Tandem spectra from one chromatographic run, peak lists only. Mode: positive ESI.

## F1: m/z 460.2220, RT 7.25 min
<mz>155.0237 156.0441 157.0204 158.0259 167.0843 193.0575 278.0797 279.1895 309.1381 326.7931 332.1968 333.2072 356.1210 381.8981 414.2106 415.2531 416.2110 460.2193</mz>
<intensity>19 3 10 3 4 4 3 7 4 3 5 5 4 4 11 4 6 100</intensity>

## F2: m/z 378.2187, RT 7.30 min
<mz>131.0499 145.9417 155.0271 172.0539 192.2129 213.1605 251.1612 274.0231 291.1641 292.1648 311.2570 316.1778 327.1795 331.1842 358.3238 374.9111 376.3177 378.2189</mz>
<intensity>24 27 38 35 21 20 21 23 26 20 34 23 21 23 23 43 97 100</intensity>

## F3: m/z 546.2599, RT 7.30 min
<mz>143.0849 145.0654 162.0880 173.0547 190.0950 219.0444 220.1859 226.9501 275.2072 349.2895 450.2468 468.1270 468.7151 471.1659 479.2054 487.0494 543.3922 546.2593</mz>
<intensity>4 4 4 4 5 4 5 7 6 4 4 4 5 5 4 4 4 100</intensity>

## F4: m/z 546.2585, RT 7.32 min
<mz>133.0628 183.0452 190.0888 263.1269 290.8875 298.2111 309.1774 316.2272 340.8456 348.2883 453.7935 460.2385 482.1035 485.9657 511.2836 527.4766 544.3235 546.2612</mz>
<intensity>1 1 2 1 1 1 2 1 1 3 1 1 1 1 1 2 1 100</intensity>

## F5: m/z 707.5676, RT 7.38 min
<mz>163.0799 185.0778 270.3153 348.2867 349.2898 350.2899 361.1951 382.2702 382.4618 382.7371 383.2738 384.2773 385.6848 411.3207 535.4953 610.6509 630.0483 642.7615</mz>
<intensity>2 2 2 53 16 3 2 100 2 2 26 8 2 2 2 2 2 2</intensity>

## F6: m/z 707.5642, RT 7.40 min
<mz>276.2010 312.3449 320.1814 324.2042 342.8310 347.2601 348.2842 349.2887 382.2706 382.3729 383.2719 384.2706 384.3096 427.2054 516.7773 525.1544 570.3053 705.4003</mz>
<intensity>3 3 2 2 2 3 44 7 100 3 32 5 3 2 3 2 3 3</intensity>

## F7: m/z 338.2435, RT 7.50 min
<mz>123.0450 135.9943 149.0932 150.0505 165.0943 171.1172 194.1307 220.1207 235.1297 236.1318 251.2146 257.1931 275.2036 294.9062 309.1669 319.2225 320.2285 338.2447</mz>
<intensity>4 4 11 5 4 4 6 5 41 4 4 5 4 4 4 4 11 100</intensity>

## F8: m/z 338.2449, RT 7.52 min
<mz>133.1060 149.0913 153.1258 165.0840 168.1412 175.1448 177.1631 179.1449 185.1998 213.9397 233.1047 235.1301 236.1337 297.1456 319.2405 319.2968 336.3227 338.2456</mz>
<intensity>2 3 3 3 3 3 2 2 2 3 3 33 4 3 2 4 4 100</intensity>

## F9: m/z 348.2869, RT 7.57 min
<mz>106.0418 109.1033 113.1333 116.0673 117.0643 125.0966 141.0726 199.7630 221.1124 237.1481 289.0265 300.2236 313.1756 324.1934 336.2953 341.1698 346.1653 348.2867</mz>
<intensity>1 1 1 1 1 1 1 1 1 1 1 1 1 1 1 1 1 100</intensity>

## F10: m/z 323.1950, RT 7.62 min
<mz>107.0900 125.0658 155.0828 181.1620 188.9841 207.1719 212.2054 217.0721 274.1416 279.9823 280.2433 281.7435 294.2815 299.9039 313.1730 317.1835 321.2375 323.1956</mz>
<intensity>3 4 3 3 3 3 3 3 4 4 5 4 21 4 4 4 4 100</intensity>

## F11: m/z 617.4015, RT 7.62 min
<mz>109.1034 187.0566 209.1490 233.2205 262.1806 317.1977 318.1946 332.6962 337.2314 337.2695 342.1874 374.8531 382.2679 403.2918 453.3475 480.8666 569.2618 617.4019</mz>
<intensity>4 10 3 4 5 4 4 3 5 6 5 4 6 3 4 4 4 100</intensity>

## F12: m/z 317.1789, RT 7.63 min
<mz>137.0176 137.0455 148.0733 151.1448 168.0933 187.0791 240.1035 243.1044 251.1484 257.1198 262.1323 278.2166 279.2300 298.1520 308.1704 311.2282 315.2222 317.1781</mz>
<intensity>11 10 10 9 13 12 10 9 9 9 10 12 18 11 10 10 20 100</intensity>

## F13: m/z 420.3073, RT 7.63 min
<mz>95.0863 160.0771 212.1040 216.0967 238.0876 262.1033 291.1891 317.1765 319.9367 323.1959 325.2740 344.2227 349.1516 354.2129 365.1594 403.3278 406.3914 420.3075</mz>
<intensity>6 6 7 6 7 7 6 6 6 16 6 6 6 7 6 6 7 100</intensity>

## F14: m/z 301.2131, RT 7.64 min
<mz>115.9774 131.1043 153.0223 164.1161 187.0843 207.1014 225.1064 225.1691 239.0188 254.2170 255.1509 258.1194 275.2727 278.2428 286.1467 293.8029 299.1526 301.2115</mz>
<intensity>7 6 7 6 6 6 6 6 7 8 6 6 6 7 6 6 7 100</intensity>

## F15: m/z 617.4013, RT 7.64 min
<mz>151.0736 165.0251 257.1865 279.1034 301.1871 319.2460 333.1351 335.2063 337.2638 348.2832 358.2093 399.2126 451.2433 569.0758 600.7662 601.4260 601.5323 617.4003</mz>
<intensity>5 8 5 7 6 6 5 7 6 6 6 7 6 6 6 11 6 100</intensity>

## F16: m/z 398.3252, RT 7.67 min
<mz>140.1073 160.1336 183.1304 285.1683 286.3112 292.2619 303.1864 304.1874 304.2270 305.2624 323.1998 352.2816 361.2892 366.2976 367.2990 368.3028 379.1919 398.3292</mz>
<intensity>16 24 9 25 9 31 17 12 8 9 9 10 9 100 24 9 9 12</intensity>

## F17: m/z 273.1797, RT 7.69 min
<mz>111.1227 115.0744 142.1194 158.0208 168.0981 194.1985 229.2150 230.2190 231.2239 248.2290 249.2272 255.1503 270.2756 273.1773</mz>
<intensity>7 5 6 6 7 6 8 22 7 6 7 6 8 100</intensity>

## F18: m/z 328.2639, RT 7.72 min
<mz>130.1262 145.1011 182.1731 209.0076 266.1365 266.1950 267.2254 280.9485 285.1476 285.1711 291.0936 291.2124 294.2778 295.2806 296.2878 325.2740 326.2723 326.3734</mz>
<intensity>9 8 12 11 11 9 8 9 8 8 8 9 100 32 12 12 19 9</intensity>

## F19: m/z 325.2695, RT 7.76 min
<mz>72.0804 123.1209 156.1425 175.9567 189.1614 231.9206 268.9096 285.2792 286.3183 287.3089 291.1100 294.2776 295.2799 296.2872 303.1759 323.1986 323.3446 325.2688</mz>
<intensity>7 6 7 6 6 7 6 8 10 6 8 100 20 6 6 25 11 78</intensity>

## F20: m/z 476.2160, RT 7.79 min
<mz>160.0743 235.1287 279.1901 291.1443 330.6873 360.8834 371.1889 391.3299 409.1530 415.3549 416.1747 430.1974 438.2929 456.0076 461.3658 472.6996 474.2751 476.2162</mz>
<intensity>8 8 14 7 9 10 7 9 7 8 8 11 7 10 8 7 9 100</intensity>

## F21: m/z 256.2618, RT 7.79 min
<mz>99.0788 118.0809 129.0928 140.9144 144.1388 158.9256 162.9782 173.1302 183.1172 207.1729 213.1135 219.1410 248.8820 256.2621</mz>
<intensity>7 5 6 5 6 5 5 6 6 5 6 8 6 100</intensity>

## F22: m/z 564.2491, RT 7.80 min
<mz>195.0179 201.1186 226.9556 239.0863 288.9207 294.9327 307.2481 311.2487 344.8649 378.9055 430.7345 432.8728 450.8116 499.7896 519.2194 548.2733 562.2740 564.2481</mz>
<intensity>8 7 7 6 7 8 7 11 9 6 10 6 7 7 6 6 7 100</intensity>

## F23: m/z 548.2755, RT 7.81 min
<mz>460.2588 545.3651 548.2755</mz>
<intensity>1 1 100</intensity>

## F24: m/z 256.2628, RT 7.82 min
<mz>109.1012 133.0968 143.0798 147.1171 158.1527 163.1460 168.1643 187.0897 188.0219 189.1617 190.0469 202.1191 203.9426 207.1669 214.9217 234.9283 241.2764 256.2631</mz>
<intensity>4 5 5 5 5 5 5 5 5 4 6 5 5 5 4 4 6 100</intensity>

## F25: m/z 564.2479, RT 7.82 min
<mz>128.0345 188.0874 283.0675 290.9508 307.2272 351.2704 397.2067 432.8481 457.8371 489.8503 497.2167 531.7481 561.2871 561.3814 562.2731 562.3603 562.4855 564.2482</mz>
<intensity>6 5 6 7 6 6 5 5 6 5 5 5 6 8 5 6 5 100</intensity>

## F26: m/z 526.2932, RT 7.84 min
<mz>147.0432 155.0255 164.0675 165.0197 172.0498 182.0815 183.0207 260.0650 398.2689 406.2469 452.2509 494.2649 495.2670 496.2632 497.2647 523.5972 524.6109 526.2892</mz>
<intensity>23 14 32 7 9 8 18 21 15 12 8 100 70 58 13 10 8 15</intensity>

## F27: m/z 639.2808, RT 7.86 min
<mz>99.0569 195.0733 226.9476 279.1945 295.1619 339.2815 367.2914 417.6659 440.8598 458.3862 478.1932 505.2250 576.8071 579.2504 579.2945 637.3123 637.3630 639.2794</mz>
<intensity>9 9 9 7 7 15 8 7 8 9 8 7 7 28 9 14 14 100</intensity>

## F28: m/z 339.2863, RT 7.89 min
<mz>116.1209 131.0836 165.0914 193.1322 214.1460 281.0849 288.9103 300.8655 308.1835 308.2919 308.3268 324.3583 328.2593 337.1609 337.2328 337.2405 337.2689 339.2858</mz>
<intensity>10 10 9 9 9 10 12 9 9 10 11 10 10 9 13 9 16 100</intensity>

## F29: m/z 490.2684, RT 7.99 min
<mz>244.0263 257.0329 263.1251 292.8958 299.7963 311.2029 326.1496 333.2074 353.2619 371.0315 421.1878 422.8643 423.1140 442.1982 468.2139 475.3513 487.3553 490.2675</mz>
<intensity>11 7 8 8 9 7 8 9 8 7 8 8 9 8 9 9 9 100</intensity>

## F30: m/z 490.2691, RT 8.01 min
<mz>158.9804 173.0172 206.0966 209.0416 218.9196 219.0256 244.0538 261.1235 277.1110 278.9064 288.9251 321.2075 356.8421 419.2450 437.2225 453.2947 488.3076 490.2646</mz>
<intensity>8 8 8 9 7 7 7 7 7 9 13 7 9 8 7 8 7 100</intensity>

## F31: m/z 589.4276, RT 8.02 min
<mz>164.9275 223.1481 263.1201 279.1857 285.1770 303.1514 307.2234 308.2247 309.2217 329.0382 332.2012 341.1742 413.1260 514.2640 526.8198 555.8527 587.3784 589.4233</mz>
<intensity>8 8 14 8 8 9 100 51 15 8 8 9 9 11 8 10 11 25</intensity>

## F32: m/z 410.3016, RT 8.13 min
<mz>95.0492 147.0832 160.0704 219.2087 245.1064 281.1751 303.3044 316.8921 317.1934 335.2888 367.2571 372.1595 384.8914 387.1712 391.2037 394.3634 408.2140 410.3020</mz>
<intensity>6 7 7 6 6 8 6 6 6 6 6 7 7 6 6 7 6 100</intensity>

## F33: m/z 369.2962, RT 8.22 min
<mz>172.1390 176.0704 209.0535 218.1345 234.0687 237.9213 254.0328 278.1729 287.1641 289.1440 302.1755 327.2030 328.1945 339.7206 342.8755 345.2419 367.2153 369.2964</mz>
<intensity>8 9 10 9 11 10 9 10 11 8 8 10 8 9 10 8 8 100</intensity>

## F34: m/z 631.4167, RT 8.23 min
<mz>155.0749 226.9549 257.1350 307.2227 320.1565 362.9266 376.3223 418.1460 424.8992 430.1189 430.9167 486.3978 499.1398 547.2387 579.2562 607.2503 628.3750 631.4163</mz>
<intensity>3 6 4 3 3 5 4 3 4 3 5 4 4 3 5 3 5 100</intensity>

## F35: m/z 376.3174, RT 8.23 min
<mz>119.0778 133.0874 211.1132 226.9462 252.0728 288.9103 299.1177 317.1118 318.2896 333.1492 338.1228 342.3006 347.1378 358.9098 360.9640 369.1705 374.2632 376.3169</mz>
<intensity>7 6 6 7 10 7 7 9 7 7 9 6 9 7 6 7 10 100</intensity>

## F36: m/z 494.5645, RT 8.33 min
<mz>158.9683 174.0533 181.0948 203.1051 226.9587 242.2854 270.3318 288.9277 292.9745 294.8922 302.9062 356.9108 406.2143 416.2278 438.2732 459.2821 494.5644</mz>
<intensity>10 9 8 8 9 17 7 8 10 11 8 9 7 7 7 7 100</intensity>

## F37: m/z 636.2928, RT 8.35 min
<mz>226.9495 250.1488 263.1305 362.9253 375.6617 398.3044 430.9086 497.1407 511.7807 519.2357 538.8021 547.2308 579.2553 580.2523 607.2511 608.2559 609.2563 636.2927</mz>
<intensity>12 8 12 12 8 9 8 8 8 9 8 10 46 18 24 8 8 100</intensity>

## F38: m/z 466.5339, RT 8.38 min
<mz>185.1373 212.1644 242.1582 273.2158 302.1686 305.9307 313.1985 326.9050 330.9044 353.2650 400.2868 403.1031 423.3234 463.2727 464.2474 464.3189 464.4547 466.5331</mz>
<intensity>4 4 4 4 5 4 5 4 4 4 4 6 8 4 4 6 7 100</intensity>

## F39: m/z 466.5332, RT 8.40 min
<mz>111.1147 187.9677 191.0749 195.0572 198.0877 208.0911 238.2321 262.9209 280.1955 306.1438 323.6929 377.1611 387.1880 414.6990 422.2804 423.3349 464.5273 466.5337</mz>
<intensity>7 5 5 7 5 5 5 5 5 6 6 6 5 5 6 5 6 100</intensity>

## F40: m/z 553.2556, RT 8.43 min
<mz>172.0796 203.1766 205.0334 299.1967 300.2039 302.1836 313.1031 387.1102 388.2938 391.2448 406.2316 407.7374 419.1808 488.1618 505.1676 550.2791 551.2574 553.2571</mz>
<intensity>6 6 6 55 14 6 6 6 7 6 7 7 7 6 6 9 8 100</intensity>

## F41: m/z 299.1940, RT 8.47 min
<mz>123.0396 131.0976 136.1174 153.1333 163.1132 165.1173 182.1621 214.9191 230.9765 249.0928 256.2726 257.2569 258.2797 273.1570 278.0771 282.2748 297.1835 299.1952</mz>
<intensity>6 6 6 5 6 5 5 10 5 9 6 6 11 5 6 6 5 100</intensity>

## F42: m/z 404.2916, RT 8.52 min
<mz>121.0976 158.9632 176.1497 226.9525 242.9238 243.2055 264.0882 279.1929 313.8560 320.8622 335.2160 340.0728 345.3677 355.1342 371.1505 385.2118 402.2780 404.2904</mz>
<intensity>3 3 4 3 4 3 3 3 4 3 3 3 4 3 3 3 4 100</intensity>

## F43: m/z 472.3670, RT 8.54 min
<mz>205.0953 216.1255 224.9133 234.2271 249.0610 288.9274 289.1541 340.0105 356.9218 373.3163 392.8511 405.2838 425.3073 430.3380 446.7091 469.3533 469.5544 472.3708</mz>
<intensity>14 16 19 15 14 22 16 16 17 16 20 18 18 17 22 18 14 100</intensity>

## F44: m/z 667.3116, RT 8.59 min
<mz>226.9488 279.1895 339.2861 349.2892 354.2763 355.2327 355.2820 371.1739 379.2934 491.2260 517.2308 547.2269 556.7181 623.2817 625.7795 633.3116 634.3109 667.3096</mz>
<intensity>10 7 30 7 100 10 26 7 8 7 8 9 7 8 9 10 14 18</intensity>

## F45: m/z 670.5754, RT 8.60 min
<mz>295.9427 299.9658 339.2210 339.2847 340.2883 340.3378 354.2765 355.2367 355.2796 356.2815 461.1913 461.2475 497.8034 519.2548 548.2462 560.2953 623.2890 667.3101</mz>
<intensity>2 2 2 28 9 2 100 4 39 11 3 2 2 2 2 2 2 4</intensity>

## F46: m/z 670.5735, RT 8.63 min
<mz>253.1295 277.1415 338.1122 339.2426 339.2839 340.2877 341.2947 354.2765 354.3847 355.2786 356.2800 373.2202 591.7504 616.8489 624.2970 650.4746 655.2805 668.3320</mz>
<intensity>3 3 3 4 27 7 5 100 3 29 8 3 3 3 4 3 3 6</intensity>

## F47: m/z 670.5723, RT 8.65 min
<mz>186.0946 287.1542 317.2965 339.2842 341.1788 341.2136 354.2760 355.2810 355.6523 492.2365 518.3765 560.2863 593.2809 623.2763 624.2853 635.3222 667.3257 668.3332</mz>
<intensity>8 7 8 22 7 7 100 23 12 8 7 11 9 12 7 8 12 10</intensity>

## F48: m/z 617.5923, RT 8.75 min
<mz>208.0994 276.1651 288.9210 302.9202 319.1465 320.2914 321.2991 322.2939 344.8726 361.1840 361.3228 477.2764 521.2991 530.4091 539.2606 540.2455 541.4629 615.4118</mz>
<intensity>7 5 6 7 5 100 29 8 6 7 6 6 10 6 7 7 6 6</intensity>

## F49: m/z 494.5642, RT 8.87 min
<mz>135.0509 158.9630 199.0912 213.1074 225.1120 255.2203 270.3219 288.9238 288.9610 331.2228 380.2934 389.3044 425.3339 455.3825 463.2225 491.3617 492.5737 494.5671</mz>
<intensity>4 4 5 4 4 4 5 4 6 4 4 4 9 5 4 4 5 100</intensity>

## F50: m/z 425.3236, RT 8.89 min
<mz>238.9511 265.1440 265.2023 277.3041 288.9210 294.2262 295.1947 296.1895 313.2035 314.2121 331.2143 341.1937 357.0576 382.2101 400.2912 407.3332 423.2129 425.3237</mz>
<intensity>7 7 6 6 15 6 12 6 10 7 14 5 6 5 6 6 6 100</intensity>

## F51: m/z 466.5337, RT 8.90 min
<mz>135.0558 205.1440 217.1041 242.2795 262.9221 327.0277 424.1306 425.3295 426.7210 427.3420 442.1737 464.3165 466.5336</mz>
<intensity>5 6 5 4 6 5 6 6 5 5 5 5 100</intensity>

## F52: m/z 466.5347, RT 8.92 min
<mz>194.1156 214.2511 226.9466 302.6845 335.2964 336.3103 345.0735 399.2085 405.0917 419.1768 425.3224 426.3328 430.2845 430.7884 453.4145 461.1650 463.3560 466.5319</mz>
<intensity>4 4 2 2 4 3 3 3 2 2 3 4 3 2 2 2 2 100</intensity>

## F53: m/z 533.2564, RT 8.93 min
<mz>223.1219 253.0156 281.1411 425.3198 456.2287 468.1884 472.2541 486.1985 488.2130 489.2250 500.2215 501.2242 515.2420 516.2509 518.2585 530.1613 530.3708 533.2532</mz>
<intensity>8 9 9 9 9 9 11 12 10 9 16 14 36 19 10 9 16 100</intensity>

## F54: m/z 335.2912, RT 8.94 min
<mz>137.0547 237.1117 253.0664 291.2227 294.2227 298.2720 299.2766 302.1447 313.1970 314.2055 318.8940 321.3084 332.2885 333.2057 333.2959 333.3311 333.7821 335.2920</mz>
<intensity>7 6 7 6 6 8 7 8 6 10 6 6 13 10 12 7 8 100</intensity>

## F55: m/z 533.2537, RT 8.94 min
<mz>133.0739 204.1418 309.2367 369.2094 399.0378 461.2401 486.2326 489.2628 500.2218 505.2545 513.2325 515.2419 516.2484 517.2575 520.2227 530.4165 531.4110 533.2528</mz>
<intensity>8 7 6 7 9 8 11 11 34 10 7 39 24 8 7 20 13 100</intensity>

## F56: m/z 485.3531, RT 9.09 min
<mz>193.0158 216.9290 288.9303 331.1863 344.9714 348.7932 373.1579 403.6539 415.0418 416.8360 431.1551 441.1336 442.1278 444.1417 482.2142 482.3048 483.2688 485.3491</mz>
<intensity>8 9 10 8 8 8 9 8 9 9 8 18 16 8 13 10 9 100</intensity>

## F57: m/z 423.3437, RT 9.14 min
<mz>223.9966 227.1653 249.1362 257.1095 288.9187 328.8834 337.2564 345.1456 370.7784 396.8652 421.2075 421.2408 421.3430 423.3424</mz>
<intensity>5 6 6 6 6 5 6 6 7 6 6 5 8 100</intensity>

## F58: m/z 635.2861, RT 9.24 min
<mz>149.0598 158.9611 226.9513 285.2454 301.1782 430.9043 475.2136 491.2132 514.8350 547.2723 564.9105 575.2657 576.2687 579.2614 607.2911 608.2964 633.4149 635.2842</mz>
<intensity>13 15 24 9 10 9 16 9 9 25 9 49 22 12 13 17 18 100</intensity>

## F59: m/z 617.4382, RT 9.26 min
<mz>175.1424 269.9528 278.2798 279.1971 321.8763 361.2384 362.2497 363.2413 365.2127 420.8582 526.7764 565.3414 573.4532 585.2382 614.4057 615.4302 617.4354</mz>
<intensity>6 6 5 7 5 9 10 5 6 7 6 7 5 5 8 4 100</intensity>

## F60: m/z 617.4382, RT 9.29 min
<mz>140.0693 147.1118 226.9458 227.9573 260.8692 261.1843 302.1815 315.0621 361.2303 362.2423 428.3442 477.9355 502.5281 507.8023 508.3542 516.5136 600.4320 617.4326</mz>
<intensity>7 6 7 6 6 6 6 6 17 9 6 7 8 6 7 6 7 100</intensity>

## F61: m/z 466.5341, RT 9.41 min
<mz>104.9949 158.9805 214.2437 252.2780 256.3057 279.1898 283.0871 351.2697 400.8359 430.2879 440.2453 451.8258 464.9718 466.5323</mz>
<intensity>3 5 4 3 4 6 3 5 5 4 4 4 3 100</intensity>

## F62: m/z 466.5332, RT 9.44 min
<mz>113.1291 158.9655 178.0885 183.0847 194.9398 203.1785 214.2596 242.2757 243.2836 270.3117 276.8265 279.1840 398.8859 406.3420 427.2754 431.2878 437.2980 466.5325</mz>
<intensity>2 3 3 3 3 3 3 2 3 2 2 3 2 3 3 2 3 100</intensity>

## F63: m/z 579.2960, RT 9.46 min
<mz>272.1796 306.8910 396.8127 445.2198 447.2230 460.2268 461.2322 462.2398 473.2478 541.9934 547.3632 561.2853 562.2749 577.2929 577.3487 577.4633 577.5341 579.2957</mz>
<intensity>6 7 7 6 7 11 10 7 7 8 7 20 10 8 7 7 9 100</intensity>

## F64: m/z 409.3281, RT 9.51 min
<mz>139.9924 140.9762 149.0138 237.9220 251.1707 277.1057 280.8990 343.2261 353.2061 360.8593 366.7436 367.2125 369.2712 382.2147 406.2392 406.3276 407.3203 409.3292</mz>
<intensity>5 4 4 4 4 5 4 4 5 4 4 6 4 4 6 4 5 100</intensity>

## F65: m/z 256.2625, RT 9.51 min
<mz>109.0993 130.9977 135.1162 147.1102 159.1142 177.8342 179.0999 189.1676 190.9704 213.1315 219.2153 222.1187 222.1565 228.1466 231.0554 238.1834 256.2643</mz>
<intensity>8 10 6 6 5 9 7 8 5 5 7 5 11 7 5 5 100</intensity>

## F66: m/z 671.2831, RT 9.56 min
<mz>112.0837 138.9718 207.1326 212.0773 226.9509 231.9329 362.9255 404.9072 421.1429 461.3527 553.2195 560.3110 601.1948 657.5850 666.4239 668.3984 669.4845 671.2841</mz>
<intensity>4 3 3 4 9 3 4 3 3 4 4 4 4 3 4 4 4 100</intensity>

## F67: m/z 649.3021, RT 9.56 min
<mz>209.2031 226.9469 229.1134 362.9103 447.2195 474.2090 475.2105 487.2104 529.2218 547.2622 548.2604 575.2673 576.2680 577.2827 578.2766 611.0637 647.4370 649.3018</mz>
<intensity>9 10 13 9 11 20 20 17 10 12 10 57 15 17 9 10 13 100</intensity>

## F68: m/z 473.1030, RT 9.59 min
<mz>116.0512 117.0514 163.0594 172.1149 173.1206 208.0818 226.9523 268.0226 286.0323 288.0415 336.9361 360.8202 389.2259 440.3958 457.3469 471.1028 471.3265 473.1014</mz>
<intensity>8 5 5 26 11 6 5 5 10 7 5 7 6 5 6 100 10 72</intensity>

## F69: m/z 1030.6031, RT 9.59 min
<mz>200.9490 226.9473 313.2636 423.2775 424.9047 494.2071 498.1663 510.3318 572.7747 670.6228 671.2819 672.2856 673.2833 675.2924 693.3414 932.2029 956.2813 993.8057</mz>
<intensity>6 7 12 7 8 8 6 7 10 6 100 52 17 7 7 6 7 8</intensity>

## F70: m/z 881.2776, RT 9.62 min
<mz>142.0575 172.1152 200.9510 226.9463 329.9882 331.0010 471.0444 471.1036 472.1107 473.1002 474.1054 475.0983 476.0839 522.5949 523.6003 524.5969 607.8536 744.8474</mz>
<intensity>7 18 7 8 7 9 8 100 20 91 21 29 7 71 40 14 7 8</intensity>

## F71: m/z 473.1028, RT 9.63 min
<mz>107.9709 116.0526 135.1249 172.1136 173.1184 268.0276 269.9648 286.0307 287.0347 288.0347 333.1816 396.1634 397.1634 416.1782 471.1042 471.2516 471.3233 473.1016</mz>
<intensity>3 8 3 10 8 6 3 7 5 3 3 3 5 3 100 3 8 61</intensity>

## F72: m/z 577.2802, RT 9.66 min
<mz>218.1489 226.9454 306.8928 420.1874 433.2145 447.2138 448.2222 475.2099 521.2480 521.2977 549.2904 550.2935 561.2811 562.2912 563.2998 574.4452 575.4601 577.2812</mz>
<intensity>6 8 7 7 7 6 9 6 9 6 27 8 22 7 8 18 10 100</intensity>

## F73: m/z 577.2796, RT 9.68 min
<mz>226.9555 236.1314 288.9271 420.2238 433.2221 447.1796 460.2199 461.2146 475.2167 521.2513 522.2548 523.2653 549.2883 550.2848 561.2774 574.4471 575.4414 577.2791</mz>
<intensity>6 4 8 5 4 6 4 4 5 6 5 4 8 6 5 17 5 100</intensity>

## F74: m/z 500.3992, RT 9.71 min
<mz>158.9634 170.0946 182.8957 215.1236 226.9503 272.9912 288.9333 294.9355 295.0859 362.9245 386.8569 492.0447 498.3517 500.3981</mz>
<intensity>19 14 15 20 70 16 20 25 18 14 14 15 19 100</intensity>

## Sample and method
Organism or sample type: Cyanobacteria
Instrument: maXis
Preparation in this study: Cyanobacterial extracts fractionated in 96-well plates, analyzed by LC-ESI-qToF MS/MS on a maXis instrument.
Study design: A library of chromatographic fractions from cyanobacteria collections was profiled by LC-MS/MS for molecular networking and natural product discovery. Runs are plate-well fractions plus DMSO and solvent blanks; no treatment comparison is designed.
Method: LC-ESI-qToF MS/MS, maXis
Title: Cyanobacteria
